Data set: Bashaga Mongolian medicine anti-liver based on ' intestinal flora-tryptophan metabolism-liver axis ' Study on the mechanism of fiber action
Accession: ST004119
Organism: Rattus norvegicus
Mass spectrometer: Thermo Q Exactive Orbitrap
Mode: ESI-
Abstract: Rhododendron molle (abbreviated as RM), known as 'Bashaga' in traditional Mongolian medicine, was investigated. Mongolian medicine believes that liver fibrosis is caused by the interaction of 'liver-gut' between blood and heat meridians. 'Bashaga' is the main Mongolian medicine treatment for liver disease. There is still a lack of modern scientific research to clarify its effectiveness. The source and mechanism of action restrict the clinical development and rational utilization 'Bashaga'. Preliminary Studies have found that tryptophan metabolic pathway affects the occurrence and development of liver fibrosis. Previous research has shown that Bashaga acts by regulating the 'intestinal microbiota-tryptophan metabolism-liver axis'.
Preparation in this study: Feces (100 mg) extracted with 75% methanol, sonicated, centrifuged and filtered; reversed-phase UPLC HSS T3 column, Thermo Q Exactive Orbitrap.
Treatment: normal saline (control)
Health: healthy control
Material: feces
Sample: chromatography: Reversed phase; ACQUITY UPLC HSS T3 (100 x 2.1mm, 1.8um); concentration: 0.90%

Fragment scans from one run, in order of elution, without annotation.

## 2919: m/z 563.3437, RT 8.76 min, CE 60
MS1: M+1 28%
mz,intensity
60.945,730
129.862,999
178.890,836
200.035,810
223.768,863
346.288,877

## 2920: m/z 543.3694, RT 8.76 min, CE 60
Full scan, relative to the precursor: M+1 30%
mz,intensity
52.924,568
72.992,744
85.890,742
109.083,720
116.148,689
212.796,687
280.703,803
459.352,833
469.505,932
518.847,767
520.997,999

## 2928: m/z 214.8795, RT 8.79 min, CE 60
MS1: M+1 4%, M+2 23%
mz,intensity
61.987,999
75.055,85
99.924,166
108.951,105
116.927,129
122.893,697
126.879,169
144.008,808

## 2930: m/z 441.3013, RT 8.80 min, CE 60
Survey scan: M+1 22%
mz,intensity
50.961,399
78.957,999
81.033,586
128.867,533
135.044,436
235.777,528

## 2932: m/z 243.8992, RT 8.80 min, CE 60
mz,intensity
61.987,999

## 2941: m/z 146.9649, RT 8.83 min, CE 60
mz,intensity
61.987,999

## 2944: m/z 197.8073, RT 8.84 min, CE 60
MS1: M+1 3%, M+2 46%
mz,intensity
61.987,178
97.930,88
160.841,435
162.838,999

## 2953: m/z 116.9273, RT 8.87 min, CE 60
mz,intensity
99.924,999
100.925,125
116.927,125

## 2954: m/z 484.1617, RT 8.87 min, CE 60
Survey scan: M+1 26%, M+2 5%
mz,intensity
61.987,322
83.917,66
99.925,831
115.919,125
116.927,999

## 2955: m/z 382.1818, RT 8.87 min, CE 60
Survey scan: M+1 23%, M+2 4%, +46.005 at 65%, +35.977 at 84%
mz,intensity
62.191,85
63.551,110
65.110,97
90.085,104
90.326,101
92.343,445
99.924,999
113.585,122
120.493,115
140.463,104
143.528,105
163.244,108
223.750,116

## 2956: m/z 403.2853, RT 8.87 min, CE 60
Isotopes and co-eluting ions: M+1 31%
mz,intensity
50.738,217
50.971,209
56.766,230
60.005,220
64.565,243
91.170,221
92.341,999
109.662,285
161.641,252
239.413,256
240.460,245
399.862,289

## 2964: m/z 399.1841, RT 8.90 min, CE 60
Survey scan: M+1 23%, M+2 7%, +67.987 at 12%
mz,intensity
99.924,899
100.932,54
115.920,206
116.927,999
117.927,49

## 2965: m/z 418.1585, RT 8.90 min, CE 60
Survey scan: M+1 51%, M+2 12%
mz,intensity
61.987,380
99.924,999
118.899,314
358.164,247

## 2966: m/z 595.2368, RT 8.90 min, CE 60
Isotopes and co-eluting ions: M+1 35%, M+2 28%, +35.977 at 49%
mz,intensity
70.995,188
76.084,168
122.893,999
133.130,169
466.903,246

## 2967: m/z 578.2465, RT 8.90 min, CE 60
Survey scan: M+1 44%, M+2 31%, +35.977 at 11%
mz,intensity
99.925,999
109.960,595
122.867,635
129.954,581

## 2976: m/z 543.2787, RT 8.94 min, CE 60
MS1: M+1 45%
mz,intensity
61.987,87
63.046,68
90.097,77
99.924,490
100.932,188
115.920,999
362.271,96
520.923,96

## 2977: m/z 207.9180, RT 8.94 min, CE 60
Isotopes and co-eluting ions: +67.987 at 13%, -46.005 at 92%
mz,intensity
52.433,112
54.375,83
57.277,89
61.987,999
66.717,130
92.341,254
92.347,165
106.757,109
129.970,135
140.120,107
140.806,109

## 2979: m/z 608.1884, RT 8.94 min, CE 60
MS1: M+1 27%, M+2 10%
mz,intensity
127.869,999
129.866,222
151.048,184
152.913,160
334.320,174
387.475,178
393.384,160

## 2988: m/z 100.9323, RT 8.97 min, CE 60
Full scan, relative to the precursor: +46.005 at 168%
mz,intensity
99.924,999
100.925,93
100.932,56
100.959,19

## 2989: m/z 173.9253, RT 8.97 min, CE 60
mz,intensity
54.887,81
56.976,87
58.784,80
61.987,153
99.924,999
106.720,89
137.444,98

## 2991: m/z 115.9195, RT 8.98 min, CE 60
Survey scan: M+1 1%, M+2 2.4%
mz,intensity
99.924,999
100.925,42
115.919,122

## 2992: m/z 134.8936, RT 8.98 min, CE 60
mz,intensity
99.924,999
100.925,96
134.894,476

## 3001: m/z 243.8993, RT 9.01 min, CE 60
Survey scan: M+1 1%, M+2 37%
mz,intensity
61.987,999

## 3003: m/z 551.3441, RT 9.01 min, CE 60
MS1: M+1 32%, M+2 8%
mz,intensity
51.645,472
54.374,543
54.760,489
64.744,628
67.866,554
79.416,599
82.718,539
92.343,999
93.846,640
95.608,568
102.275,650
108.578,578
114.827,566
169.500,626
177.510,599
478.402,716
525.683,661

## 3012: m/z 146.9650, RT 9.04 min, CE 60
mz,intensity
61.987,999
87.924,47

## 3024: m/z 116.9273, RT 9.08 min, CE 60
mz,intensity
99.924,999
100.924,127
116.927,116

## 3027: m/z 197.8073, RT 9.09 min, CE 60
mz,intensity
61.987,315
140.836,47
160.841,321
162.838,999

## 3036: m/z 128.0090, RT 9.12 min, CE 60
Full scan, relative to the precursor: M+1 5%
mz,intensity
57.634,636
59.231,756
59.699,699
67.423,720
92.344,999
94.429,859
106.179,829
125.633,709

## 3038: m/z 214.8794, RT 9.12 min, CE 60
mz,intensity
61.987,527
99.924,492
144.008,999
153.928,111

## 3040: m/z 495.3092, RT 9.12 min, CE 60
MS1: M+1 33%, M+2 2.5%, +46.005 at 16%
mz,intensity
78.958,999
107.048,41
158.043,44
182.905,43
368.382,45

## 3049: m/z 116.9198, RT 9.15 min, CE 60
mz,intensity
99.924,999
100.925,133

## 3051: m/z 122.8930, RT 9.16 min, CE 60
mz,intensity
51.234,746
57.250,595
61.987,999
94.223,692
112.091,786

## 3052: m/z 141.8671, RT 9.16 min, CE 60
mz,intensity
74.275,546
85.852,645
92.691,551
99.582,653
99.924,860
110.020,562
113.925,999
120.741,575

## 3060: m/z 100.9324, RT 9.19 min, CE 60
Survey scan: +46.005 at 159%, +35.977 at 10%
mz,intensity
99.924,999
100.925,90
100.932,60
100.959,26

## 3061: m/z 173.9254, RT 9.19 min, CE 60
mz,intensity
61.987,109
69.059,95
79.115,85
99.924,999
116.927,112
139.166,95

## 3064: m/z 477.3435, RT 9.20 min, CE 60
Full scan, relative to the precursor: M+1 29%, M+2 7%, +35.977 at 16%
mz,intensity
89.117,837
95.933,863
194.235,801
291.766,999

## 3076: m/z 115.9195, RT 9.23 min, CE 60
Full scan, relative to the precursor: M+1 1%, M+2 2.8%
mz,intensity
99.924,999
100.925,46
115.920,134

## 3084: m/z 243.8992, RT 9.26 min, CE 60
mz,intensity
61.987,999

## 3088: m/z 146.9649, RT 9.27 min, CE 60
mz,intensity
61.987,999

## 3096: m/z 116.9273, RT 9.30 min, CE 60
mz,intensity
99.924,999
100.925,129
116.927,118

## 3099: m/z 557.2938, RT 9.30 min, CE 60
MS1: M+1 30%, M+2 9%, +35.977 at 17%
mz,intensity
99.925,171
100.932,194
115.919,999
476.401,113
532.738,87

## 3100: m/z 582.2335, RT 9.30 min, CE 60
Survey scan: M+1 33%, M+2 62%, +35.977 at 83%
mz,intensity
52.577,141
68.407,156
72.507,161
92.342,999
100.644,141
124.778,157
125.872,241
239.670,155
267.569,179
324.257,173
523.471,190

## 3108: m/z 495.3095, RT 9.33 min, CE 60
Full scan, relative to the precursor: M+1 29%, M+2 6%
mz,intensity
78.958,999

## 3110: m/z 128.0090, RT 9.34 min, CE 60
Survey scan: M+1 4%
mz,intensity
57.561,164
58.339,198
67.358,186
85.246,229
92.342,999
121.306,208

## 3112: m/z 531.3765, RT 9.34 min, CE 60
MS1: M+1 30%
mz,intensity
61.987,999
78.911,52
79.938,62
164.008,57
179.894,61
208.774,57
277.325,75
315.885,67
418.670,80

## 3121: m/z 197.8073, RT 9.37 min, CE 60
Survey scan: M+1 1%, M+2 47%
mz,intensity
61.987,485
63.164,50
70.385,54
82.819,59
85.397,59
92.343,328
130.256,74
137.488,65
155.289,61
160.841,396
162.838,999

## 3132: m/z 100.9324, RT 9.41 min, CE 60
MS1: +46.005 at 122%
mz,intensity
99.924,999
100.925,96
100.932,65
100.959,23

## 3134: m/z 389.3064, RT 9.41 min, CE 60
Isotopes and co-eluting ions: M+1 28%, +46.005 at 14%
mz,intensity
50.360,548
53.625,476
60.308,565
76.278,615
92.341,999
99.925,596
103.828,635
129.791,581

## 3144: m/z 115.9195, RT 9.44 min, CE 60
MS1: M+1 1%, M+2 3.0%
mz,intensity
99.924,999
115.919,126

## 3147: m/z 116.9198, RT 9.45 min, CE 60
mz,intensity
99.924,999
100.925,135

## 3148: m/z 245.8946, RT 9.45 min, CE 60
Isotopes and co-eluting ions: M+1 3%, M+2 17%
mz,intensity
61.987,999
92.343,59
